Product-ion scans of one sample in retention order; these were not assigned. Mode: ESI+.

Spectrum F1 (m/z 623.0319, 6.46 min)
strong (>30%): 477.984 540.004 558.013 623.033
medium (5-30%): 125.962 186.941 269.922 289.928 290.913 331.942 351.950 353.945 393.962 413.969 415.966 455.982 457.978 475.989 541.007
weak (<5%): 204.954 245.919 247.916 274.921 287.935 291.923 292.910 309.939 311.935 329.945 333.938 349.954 373.955 391.966 395.961 411.974 478.989

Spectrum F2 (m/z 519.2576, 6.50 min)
strong (>30%): 519.258
medium (5-30%): 123.087 184.867 444.373 517.325 517.376
weak (<5%): 104.957 124.094 185.863 214.947 378.326 445.389 517.415 517.467

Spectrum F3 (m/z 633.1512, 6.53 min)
strong (>30%): 633.150
medium (5-30%): 184.865 266.877
weak (<5%): 172.954 214.946 267.127 357.054 631.335

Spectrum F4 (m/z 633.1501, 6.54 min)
strong (>30%): 633.149
medium (5-30%): 329.231
weak (<5%): 123.012 128.925 214.951 223.045 225.037 228.962 266.876 283.034 330.235 355.063 357.054 361.018 631.461

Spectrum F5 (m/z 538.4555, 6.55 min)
strong (>30%): 280.286 336.352 337.357 425.367 426.368
medium (5-30%): 104.960 184.866 256.248 268.283 281.290 282.263 283.249 284.280 311.282 338.357 379.359 380.369 393.375 394.373 421.374 538.451
weak (<5%): 128.925 172.953 186.972 228.965 274.257 381.367 439.382 469.356 497.267

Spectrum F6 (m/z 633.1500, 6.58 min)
strong (>30%): 329.232 633.149
medium (5-30%): 223.044 225.024 330.233 355.062 356.063 357.059 631.501
weak (<5%): 147.038 214.946 286.993 299.045 301.039 631.424

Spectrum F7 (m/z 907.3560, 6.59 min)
strong (>30%): 907.355
weak (<5%): 515.191

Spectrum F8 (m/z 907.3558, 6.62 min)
strong (>30%): 907.355
weak (<5%): 515.193

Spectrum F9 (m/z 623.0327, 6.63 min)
strong (>30%): 477.986 540.003 620.410 620.911 623.032
medium (5-30%): 289.930 331.944 351.950 393.963 413.971 415.965 455.980 457.978 475.989 541.008 558.015 621.413
weak (<5%): 125.961 245.919 248.962 269.921 287.936 290.912 291.924 311.937 329.945 333.938 352.930 353.946 373.955 391.969 395.959 411.972 476.990 478.988 559.019

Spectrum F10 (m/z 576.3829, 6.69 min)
strong (>30%): 576.383
weak (<5%): 86.062 110.038 123.086 144.050 172.955 177.089 183.124 184.131 184.867 211.121 214.948 223.136 226.858 228.968 229.135 251.134 326.200 413.258 461.277 500.449 515.321 519.257 532.351 532.862 573.431 573.533 574.448 574.534

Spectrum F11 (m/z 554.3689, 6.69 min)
strong (>30%): 554.368
weak (<5%): 89.026 90.942 104.960 144.048 172.957 176.988 184.866 186.974 200.117 214.951 229.134 245.098 280.286 294.304 295.303 326.195 334.864 336.347 360.179 393.369 413.260 439.386 510.338 510.839 550.627 551.307 551.352 551.630 552.273 552.470 552.640

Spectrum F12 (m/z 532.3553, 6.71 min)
strong (>30%): 532.355
weak (<5%): 104.958 123.086 127.058 128.925 133.055 155.055 162.972 184.865 186.972 200.930 214.949 228.963 229.135 252.862 254.971 266.876 282.265 363.164 413.279 458.390 459.398 460.412 495.295 529.390

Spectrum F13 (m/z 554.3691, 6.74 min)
strong (>30%): 554.368
medium (5-30%): 551.629
weak (<5%): 80.911 172.957 183.124 184.869 186.972 188.946 200.932 214.949 229.136 237.090 245.095 254.968 268.981 294.302 326.198 336.355 360.185 393.377 407.391 413.261 415.274 419.231 439.181 439.383 488.327 510.343 550.631 551.379 552.281 552.469 552.627

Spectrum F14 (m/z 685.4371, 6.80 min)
strong (>30%): 685.437
weak (<5%): 90.942 200.929 214.949 228.965 243.115 254.967 266.870 322.338 356.208 421.123 519.259 520.281 683.438

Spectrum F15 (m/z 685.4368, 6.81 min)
strong (>30%): 685.437
weak (<5%): 64.937 104.959 184.868 186.973 228.966 230.096 243.116 356.208 421.134 519.262 520.260

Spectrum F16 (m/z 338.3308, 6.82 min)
strong (>30%): 104.960
medium (5-30%): 90.941 95.051 97.067 114.059 121.069 123.088 135.089 149.105 163.123 172.957 176.040 186.972

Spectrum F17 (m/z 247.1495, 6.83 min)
strong (>30%): 124.056
medium (5-30%): 107.027 125.061 148.060 165.087 184.868
weak (<5%): 110.038

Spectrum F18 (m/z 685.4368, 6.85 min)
strong (>30%): 685.438
weak (<5%): 184.864 186.979 214.949 228.963 230.094 243.118 254.969 355.063 421.126 519.256 520.265 683.456

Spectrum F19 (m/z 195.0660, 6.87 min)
strong (>30%): 138.038
medium (5-30%): 109.006 110.039 123.012 195.064
weak (<5%): 69.005 83.025 111.025 139.040

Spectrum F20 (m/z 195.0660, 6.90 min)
strong (>30%): 138.038
medium (5-30%): 83.024 110.039 123.013 139.042 195.066
weak (<5%): 109.007

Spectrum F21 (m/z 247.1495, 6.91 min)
strong (>30%): 124.057
medium (5-30%): 107.026 125.058 148.060 165.090
weak (<5%): 108.032

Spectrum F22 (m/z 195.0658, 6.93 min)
strong (>30%): 138.038
medium (5-30%): 109.007 110.039 123.013 195.064
weak (<5%): 69.006 83.023 111.022 139.038 154.045

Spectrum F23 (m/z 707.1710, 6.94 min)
strong (>30%): 707.170
medium (5-30%): 172.958 186.971 214.943 228.965 254.964 357.055 428.204 429.211 465.241 495.263 551.327 552.315 607.393 663.456 705.493

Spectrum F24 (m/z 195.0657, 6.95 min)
strong (>30%): 110.039 138.038
medium (5-30%): 83.025 123.012 195.065
weak (<5%): 109.006 111.022 124.014 139.041

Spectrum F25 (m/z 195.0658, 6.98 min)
strong (>30%): 138.038
medium (5-30%): 110.039 123.011 139.041 195.066
weak (<5%): 69.006 83.024 151.068

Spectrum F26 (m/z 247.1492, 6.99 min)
strong (>30%): 124.057 148.060
medium (5-30%): 107.026 125.059 165.087 184.865 189.093
weak (<5%): 83.023 91.019 149.061 154.045

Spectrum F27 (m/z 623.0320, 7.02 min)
strong (>30%): 540.003 558.014 623.030
medium (5-30%): 184.866 269.923 289.930 331.944 351.948 373.957 393.962 413.968 415.966 455.981 457.977 475.990 477.986 478.983 494.001 541.006
weak (<5%): 172.957 186.974 214.948 245.925 248.964 267.924 274.916 287.933 289.990 290.915 329.945 333.943 352.940 353.945 414.951 435.964 620.404

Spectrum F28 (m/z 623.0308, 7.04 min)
strong (>30%): 475.990 477.984 540.003 558.017 623.030
medium (5-30%): 125.962 287.938 289.930 290.914 291.926 311.934 329.949 331.943 351.949 353.945 373.957 393.961 411.974 413.968 415.966 455.983 457.982 541.008 559.016 621.419
weak (<5%): 172.957 184.865 186.973 200.930 288.922 333.939 354.930 371.956 395.960 478.984 602.021

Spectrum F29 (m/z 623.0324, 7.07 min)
strong (>30%): 477.984 540.004 623.032
medium (5-30%): 184.866 269.921 287.931 289.929 290.911 291.925 329.951 331.942 333.934 349.955 351.949 352.937 354.930 373.956 393.960 395.961 413.969 415.968 455.984 457.978 475.988 541.007 558.016
weak (<5%): 125.963 204.953 212.896 228.957 247.913 254.965 274.919 371.956 559.027 602.030

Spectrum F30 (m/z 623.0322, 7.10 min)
strong (>30%): 477.984 540.003 558.016 623.033
medium (5-30%): 184.866 288.917 289.930 290.913 311.936 329.944 331.941 351.951 393.963 395.956 413.968 415.967 455.982 457.980 475.988 541.008
weak (<5%): 172.955 229.138 246.912 247.915 274.919 287.933 291.926 352.932 353.944 354.931 371.957 373.959 394.966 396.941 416.962 493.999

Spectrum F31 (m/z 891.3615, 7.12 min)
strong (>30%): 891.359
medium (5-30%): 415.138
weak (<5%): 214.948 240.952 383.222 384.225 416.143 499.200 587.546 627.358

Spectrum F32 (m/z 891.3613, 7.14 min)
strong (>30%): 891.360
medium (5-30%): 415.136
weak (<5%): 228.963 240.948 383.216 416.146 499.198

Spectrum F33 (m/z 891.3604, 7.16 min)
strong (>30%): 891.359
medium (5-30%): 415.136
weak (<5%): 383.216 416.138 499.199 500.200 587.543

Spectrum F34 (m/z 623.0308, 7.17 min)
strong (>30%): 455.980 477.985 540.005 558.015 623.031
medium (5-30%): 64.937 125.959 184.865 287.935 289.928 290.913 311.934 329.947 331.943 333.937 351.948 353.949 354.934 373.953 391.968 393.963 395.962 413.971 415.966 457.977 475.989 541.001 602.028 621.415
weak (<5%): 204.953 245.917 248.965 269.918 291.921 352.934 478.990

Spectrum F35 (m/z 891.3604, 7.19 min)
strong (>30%): 891.359
weak (<5%): 158.938 172.956 184.866 214.948 229.132 383.218 415.136 416.139 889.481

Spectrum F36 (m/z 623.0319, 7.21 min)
strong (>30%): 455.979 477.986 540.002 558.013 623.028
medium (5-30%): 104.959 172.957 184.866 200.935 214.942 228.967 240.949 248.961 269.921 287.930 288.915 289.930 290.917 309.947 329.941 331.941 332.923 333.938 351.954 354.936 373.955 393.964 395.959 413.966 415.962 457.979 475.994 478.985 541.009 620.438 621.417

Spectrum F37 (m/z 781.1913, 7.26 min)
strong (>30%): 781.192
medium (5-30%): 116.111 214.948 228.965 240.949 764.193 764.519 764.861
weak (<5%): 104.959 117.117 172.954 186.971 235.084 244.938 355.061 356.060 356.963 357.058 519.258 778.548 779.199 779.499 779.543

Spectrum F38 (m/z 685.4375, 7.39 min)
strong (>30%): 685.437
weak (<5%): 186.972 214.947 254.965 519.255

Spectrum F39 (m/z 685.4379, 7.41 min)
strong (>30%): 685.438
weak (<5%): 172.954 228.966 519.257

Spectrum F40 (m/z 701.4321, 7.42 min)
strong (>30%): 701.432
medium (5-30%): 698.490
weak (<5%): 80.910 104.959 172.953 186.969 214.949 240.948 254.964 268.983 485.349 698.993

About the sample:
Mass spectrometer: impact HD
Study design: Paenibacillus cultures were grown in nutrient broth or BHI medium supplemented with coffee extracts or other additives (S1, S2) at several doses. Cultures were sampled at 48 h and 96 h to see how additives change the metabolome.
This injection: time: 48 h; run type: medium control; material: bacterial culture extract; medium: BHI
Dataset: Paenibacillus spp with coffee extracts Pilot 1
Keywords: Paenibacillus, Coffee
